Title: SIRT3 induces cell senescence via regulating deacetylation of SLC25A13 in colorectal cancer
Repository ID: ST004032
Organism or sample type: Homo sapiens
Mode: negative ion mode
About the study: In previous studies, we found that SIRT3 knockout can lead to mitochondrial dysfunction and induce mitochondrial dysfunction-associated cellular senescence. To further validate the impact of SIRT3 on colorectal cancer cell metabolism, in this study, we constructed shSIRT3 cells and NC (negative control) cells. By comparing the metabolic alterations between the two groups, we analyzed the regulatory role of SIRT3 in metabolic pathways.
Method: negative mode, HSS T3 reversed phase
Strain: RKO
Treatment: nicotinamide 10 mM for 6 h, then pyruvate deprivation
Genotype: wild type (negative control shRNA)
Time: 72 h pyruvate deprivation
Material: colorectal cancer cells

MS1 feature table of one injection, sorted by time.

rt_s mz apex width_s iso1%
392 116.9266 1.1e6 5 -
392 242.8861 2.5e5 93 -
393 121.0276 2.0e6 174 -
393 96.9677 1.9e6 7 -
393 122.0228 1.1e6 17 -
393 129.0174 9.4e5 51 -
393 145.0488 7.5e5 24 -
393 141.0174 3.0e5 200 -
393 232.8573 2.7e5 91 -
395 123.9445 3.2e5 133 -
396 273.0717 5.9e5 26 -
397 116.9266 1.0e6 9 -
397 227.0659 3.8e5 28 -
397 207.9171 2.6e5 125 -
399 103.9183 7.4e5 15 -
399 237.0867 2.1e5 18 -
400 257.0767 1.6e5 27 -
403 101.0225 1.9e6 8 -
403 189.9299 2.1e5 133 -
405 96.9677 1.8e6 15 -
405 116.9266 1.0e6 11 -
408 242.0657 3.3e5 25 -
409 214.8910 1.7e5 67 -
415 103.9183 6.9e5 7 -
415 362.8739 3.4e5 133 -
418 122.0228 9.8e5 14 -
418 249.8476 2.0e5 86 -
418 199.0960 1.6e5 133 -
419 96.9677 1.8e6 4 -
419 103.9183 6.9e5 4 -
422 307.8545 3.1e5 133 -
422 105.9340 1.8e5 133 -
423 116.9266 1.1e6 13 -
423 129.0174 8.3e5 15 -
423 188.9112 2.0e5 132 -
424 104.9261 2.0e5 150 -
426 96.9677 1.8e6 11 -
426 364.1170 2.3e5 22 -
426 87.9234 2.0e5 133 -
426 89.9238 1.6e5 125 -
428 134.0453 2.0e6 63 -
428 122.0228 1.2e6 14 -
428 129.0174 1.0e6 8 -
428 144.0647 6.4e5 62 -
428 145.0851 2.0e5 149 -
428 122.0309 1.9e5 243 -
428 112.0497 1.9e5 134 -
429 309.8550 2.5e5 94 -
430 190.9268 1.5e6 272 -
430 205.9343 2.8e5 152 -
431 116.9266 1.1e6 7 -
431 243.8981 9.3e5 89 -
431 103.9183 7.6e5 14 -
431 241.8976 4.1e5 89 -
431 245.8935 3.5e5 73 -
431 226.8226 1.5e5 90 -
432 96.9582 7.1e5 33 -
432 146.9367 4.1e5 76 -
434 131.0695 2.1e5 325 -
435 192.9272 6.1e5 133 -
435 194.9227 2.8e5 133 -
435 90.9316 2.8e5 133 -
437 103.9183 7.4e5 8 -
438 116.9266 1.1e6 10 -
440 131.0331 1.1e6 84 7
440 122.0228 1.0e6 5 -
440 113.0225 7.2e5 264 -
441 99.0069 6.4e5 130 -
441 115.0382 6.2e5 377 -
441 145.0488 6.2e5 69 -
441 153.0539 4.0e5 135 -
444 146.9641 1.4e6 10 -
444 258.9146 2.4e5 25 -
445 122.0228 9.0e5 4 -
445 200.9637 8.0e5 39 -
445 156.9736 2.8e5 33 -
446 129.0538 5.4e5 16 -
446 157.0852 2.0e5 247 -
447 103.9183 6.9e5 9 -
447 299.9177 3.0e5 37 -
447 371.8993 2.5e5 15 -
447 179.9346 2.4e5 128 -
447 362.1013 2.3e5 22 -
447 132.8659 2.3e5 14 -
447 303.9122 2.0e5 47 -
448 146.9641 1.6e6 15 -
448 122.0228 9.6e5 6 -
448 129.9739 7.1e5 23 -
448 180.9713 4.1e5 14 -
448 128.9577 4.1e5 52 -
448 260.9150 2.1e5 22 -
448 275.9173 2.0e5 42 -
449 102.9549 2.9e5 45 -
449 248.9592 1.8e5 12 -
449 119.9450 1.7e5 42 -
452 96.9677 1.9e6 6 -
452 116.9266 1.2e6 23 -
456 96.9582 6.7e5 6 -
456 245.8934 1.6e5 21 -
457 243.8982 3.6e5 21 -
457 158.9767 1.7e5 47 -
458 169.0488 1.7e5 134 -
460 101.0225 2.0e6 5 -
460 78.9572 1.2e6 39 -
460 103.9183 6.9e5 10 -
460 146.0440 4.7e5 28 -
461 122.0228 1.0e6 10 -
461 129.0174 8.0e5 15 -
461 78.9170 2.6e5 134 -
461 164.9552 2.4e5 40 -
464 101.0225 2.0e6 13 -
464 231.9303 2.0e6 277 -
464 103.9183 6.9e5 21 -
464 99.9239 2.9e5 134 -
465 214.0471 3.3e5 35 -
466 119.0331 3.1e5 46 -
466 259.0212 1.9e5 28 -
468 82.9523 3.9e5 16 -
468 241.8907 3.2e5 32 -
468 232.9298 2.4e5 133 -
468 229.9146 2.0e5 132 -
468 186.9633 1.9e5 28 -
468 159.8582 1.8e5 32 -
468 173.1166 1.5e5 262 -
469 122.8922 4.0e5 133 -
469 231.8934 3.1e5 133 -
470 205.8381 2.0e6 132 -
470 116.9266 1.2e6 13 -
470 96.9582 7.1e5 26 -
470 197.9008 5.4e5 133 -
470 222.8284 3.1e5 30 -
470 224.8254 2.8e5 30 -
470 187.8719 2.7e5 133 -
470 162.8372 2.5e5 31 -
470 193.8140 2.1e5 29 -
470 189.8689 1.9e5 133 -
470 180.8979 1.8e5 39 -
470 84.9493 1.6e5 11 -
471 209.8322 6.5e5 29 -
471 160.8401 2.8e5 24 -
473 134.0453 2.0e6 30 -
473 122.0228 1.1e6 6 -
473 181.0700 1.6e5 58 -
475 199.8978 1.8e5 133 -
476 129.0538 5.5e5 23 -
477 131.0331 8.5e5 10 -
477 93.0327 1.6e5 195 -
478 178.9816 1.6e5 24 -
478 186.0755 1.5e5 106 -
479 201.1116 1.8e5 136 -
479 89.0253 1.7e5 17 -
480 207.8352 2.0e6 38 -
480 225.8959 9.6e5 27 -
480 217.8641 8.0e5 132 -
480 352.8523 5.2e5 20 -
480 233.9293 4.5e5 133 -
480 157.8612 2.6e5 133 -
481 215.8670 1.2e6 133 -
481 227.8930 3.4e5 26 -
481 154.0128 1.6e5 151 -
482 606.0720 1.6e6 8 20
482 116.9810 2.0e5 15 -
483 119.0330 5.0e5 112 -
484 313.0777 2.0e6 4 -
484 266.0885 1.9e6 5 -
484 614.1339 1.4e6 3 -
484 446.0950 1.3e6 6 -
484 534.1682 1.2e6 4 -
484 312.0937 1.2e6 26 -
484 610.1106 1.2e6 4 -
484 629.1447 1.2e6 4 -
484 191.0181 9.8e5 5 -
484 740.1845 7.3e5 4 -
484 271.0670 7.2e5 4 -
484 265.0565 7.0e5 4 -
484 354.1041 6.5e5 7 -
484 243.0610 6.1e5 5 -
484 303.0636 6.0e5 4 -
484 298.0779 5.9e5 3 -
484 133.0122 5.3e5 7 -
484 418.0913 3.8e5 4 -
484 374.0847 3.3e5 4 -
484 406.1271 2.3e5 10 -
484 256.0811 2.2e5 9 -
484 115.0018 1.5e5 4 -
485 848.2647 2.1e6 4 -
485 352.0885 1.8e6 4 -
485 628.1693 1.7e6 4 -
485 743.1841 1.7e6 5 -
485 483.2188 1.7e6 4 -
485 376.0648 1.7e6 4 -
485 283.0800 1.6e6 4 -
485 613.1579 1.6e6 4 -
485 367.0992 1.4e6 4 -
485 315.0821 1.3e6 4 -
485 436.1013 1.3e6 4 -
485 507.1378 1.3e6 4 -
485 588.1371 1.2e6 4 -
485 474.1718 1.2e6 4 -
485 566.1568 1.2e6 4 -
485 603.1466 1.0e6 4 -
485 477.1639 9.4e5 4 -
485 365.0485 9.2e5 4 -
485 497.0999 8.9e5 4 -
485 411.9943 8.8e5 4 -
485 479.1434 8.8e5 4 -
485 697.1785 8.7e5 4 -
485 320.0567 8.5e5 4 -
485 683.1624 8.0e5 4 -
485 96.8355 7.8e5 5 -
485 653.1534 7.5e5 4 -
485 773.1938 7.3e5 4 -
485 620.1327 7.2e5 4 -
485 470.2235 7.1e5 4 -
485 380.0600 7.1e5 4 -
485 151.0241 6.9e5 4 -
485 572.1464 5.7e5 4 -
485 298.0684 5.5e5 5 -
485 334.0702 5.5e5 4 -
485 338.0646 5.3e5 4 -
485 557.1348 5.3e5 4 -
485 439.0229 5.2e5 4 -
485 210.9997 5.1e5 5 -
485 462.0648 4.9e5 4 -
485 382.0733 4.8e5 4 -
485 349.0248 4.6e5 4 -
485 541.1580 4.6e5 4 -
485 289.1392 4.6e5 6 -
485 433.1384 4.0e5 4 -
485 467.0894 4.0e5 4 -
485 360.0696 3.8e5 4 -
485 547.1331 3.8e5 6 -
485 664.1148 3.7e5 4 -
485 667.1680 3.7e5 4 -
485 387.1507 3.6e5 4 -
485 372.1144 3.5e5 4 -
485 678.0921 3.1e5 4 -
485 260.0764 3.1e5 6 -
485 378.1056 1.8e5 4 -
486 459.1174 1.6e6 4 -
486 564.1782 1.5e6 4 -
486 665.1526 1.4e6 5 28
486 335.0597 1.2e6 5 -
486 525.1563 1.0e6 4 -
486 420.1066 9.4e5 4 -
486 530.0830 9.2e5 4 -
486 330.1292 8.9e5 4 -
486 311.0363 8.1e5 4 -
486 295.0924 7.9e5 4 -
486 491.0918 7.8e5 4 -
486 350.0704 7.4e5 5 -
486 396.0520 5.9e5 4 -
486 191.0810 5.9e5 4 -
486 373.1712 5.6e5 12 -
486 456.1619 5.4e5 4 -
486 332.1452 5.2e5 5 -
486 495.0997 4.3e5 4 -
486 479.1258 4.2e5 4 -
486 511.1151 3.8e5 6 -
486 272.0879 3.6e5 6 -
486 268.1292 3.4e5 4 -
486 521.1544 3.4e5 4 -
486 575.1374 3.3e5 4 -
486 289.0667 3.0e5 10 -
486 400.1098 2.8e5 4 -
486 707.1628 2.7e5 9 -
486 390.0804 2.6e5 4 -
486 417.1611 1.6e5 10 -
487 399.1516 1.4e6 4 -
487 358.1241 1.3e6 3 -
487 491.1799 1.1e6 4 28
487 566.1214 1.1e6 4 -
487 449.1323 9.7e5 6 -
487 360.1399 9.2e5 5 -
487 411.0252 8.9e5 4 -
487 235.0446 8.7e5 6 -
487 184.0598 7.6e5 6 -
487 294.0831 7.1e5 4 -
487 580.0283 6.8e5 12 34
487 217.0339 6.1e5 4 -
487 270.1448 5.7e5 4 -
487 130.0127 4.4e5 14 -
487 241.1181 4.1e5 5 -
487 304.0595 3.2e5 6 -
487 188.0549 2.7e5 6 -
488 278.1134 1.9e6 4 -
488 217.1180 1.4e6 4 -
488 561.5376 1.3e6 5 -
488 202.1069 1.2e6 4 -
488 277.0853 1.2e6 4 -
488 117.0538 1.2e6 5 -
488 294.1180 1.1e6 3 -
488 302.1346 1.0e6 7 -
488 504.1009 1.0e6 5 -
488 349.1057 1.0e6 5 38
488 328.1135 9.5e5 6 -
488 190.0163 9.0e5 8 -
488 156.0648 8.8e5 9 -
488 450.1171 6.9e5 7 -
488 489.1279 5.8e5 6 -
488 189.0388 5.5e5 6 -
488 388.1711 5.0e5 5 -
488 352.1136 4.8e5 4 -
488 394.1274 4.8e5 4 -
488 535.0827 4.6e5 4 -
488 330.1657 4.5e5 14 -
488 321.1114 4.2e5 5 -
488 381.1291 4.1e5 5 -
488 242.0658 3.6e5 6 -
488 684.1366 3.4e5 4 -
488 344.1815 2.2e5 6 -
488 205.0339 2.1e5 23 -
489 293.1132 1.9e6 4 -
489 374.1554 1.2e6 8 -
489 232.0578 1.2e6 4 -
489 196.0599 1.1e6 4 -
489 444.1193 1.0e6 4 -
489 474.0712 8.6e5 4 -
489 317.1339 7.7e5 6 -
489 231.0432 7.7e5 4 -
489 147.0433 7.5e5 4 -
489 308.9930 7.3e5 5 -
489 244.1289 7.2e5 7 -
489 310.0011 7.2e5 4 -
489 323.1236 7.0e5 3 -
489 351.0038 6.8e5 4 -
489 447.2078 6.7e5 5 -
489 308.1603 6.5e5 6 -
489 334.1397 6.3e5 4 -
489 341.0377 6.1e5 5 -
489 198.0756 5.5e5 5 -
489 481.1053 5.2e5 4 -
489 330.0930 4.5e5 4 -
489 354.9983 4.3e5 4 -
489 103.0018 4.3e5 10 -
489 185.0552 4.0e5 6 -
489 342.0933 3.5e5 4 -
489 216.0499 3.0e5 7 -
489 118.0127 2.9e5 16 -
489 347.0720 2.9e5 5 -
489 210.0757 2.8e5 6 -
489 212.0551 2.1e5 7 -
489 431.1766 2.1e5 8 -
489 145.0237 1.8e5 7 -
490 344.1449 1.4e6 3 -
490 291.1009 1.3e6 4 -
490 141.0287 1.1e6 30 -
490 230.0657 1.0e6 5 -
490 569.1301 9.0e5 5 -
490 576.1213 8.7e5 6 -
490 372.1397 8.5e5 4 -
490 402.0961 7.7e5 6 -
490 342.1657 7.2e5 8 -
490 356.1814 6.5e5 5 -
490 686.1388 6.5e5 5 -
490 247.1111 5.8e5 5 -
490 258.1448 5.5e5 4 -
490 401.1663 4.7e5 10 -
490 112.0021 4.4e5 10 -
490 417.1074 4.2e5 7 -
490 326.1233 3.4e5 4 -
490 202.0707 2.8e5 20 -
490 132.0284 2.7e5 18 -
490 448.1016 2.6e5 5 -
490 157.0237 2.2e5 19 -
490 253.0565 2.1e5 28 -
490 403.1821 1.9e5 11 -
490 371.1919 1.8e5 6 -
491 473.1332 1.9e6 4 -
491 226.0707 1.7e6 4 -
491 187.1072 1.6e6 5 -
491 314.1346 1.5e6 3 -
491 201.1229 1.4e6 5 -
491 384.0858 1.4e6 3 -
491 231.1336 1.3e6 5 -
491 266.1023 1.1e6 4 -
491 249.0616 9.5e5 4 -
491 479.0894 8.9e5 6 -
491 331.1499 8.1e5 7 -
491 434.1223 7.3e5 4 -
491 938.4200 4.8e5 4 -
491 328.1867 4.5e5 4 -
491 434.2126 4.3e5 4 -
491 548.1263 4.2e5 5 -
491 409.0043 4.1e5 5 -
491 448.1377 4.0e5 3 -
491 505.1059 3.9e5 9 -
491 561.1484 3.7e5 7 -
491 85.0276 3.2e5 17 -
491 558.1111 2.4e5 4 -
491 584.1855 2.2e5 4 -
492 192.0320 1.2e6 4 -
492 342.1292 6.8e5 5 -
492 235.1075 6.4e5 4 -
492 234.0793 5.2e5 4 -
492 130.0854 4.9e5 13 -
492 404.1117 4.4e5 11 -
492 227.0663 2.2e5 9 -
492 242.0407 2.0e5 13 -
493 116.0334 1.7e6 359 -
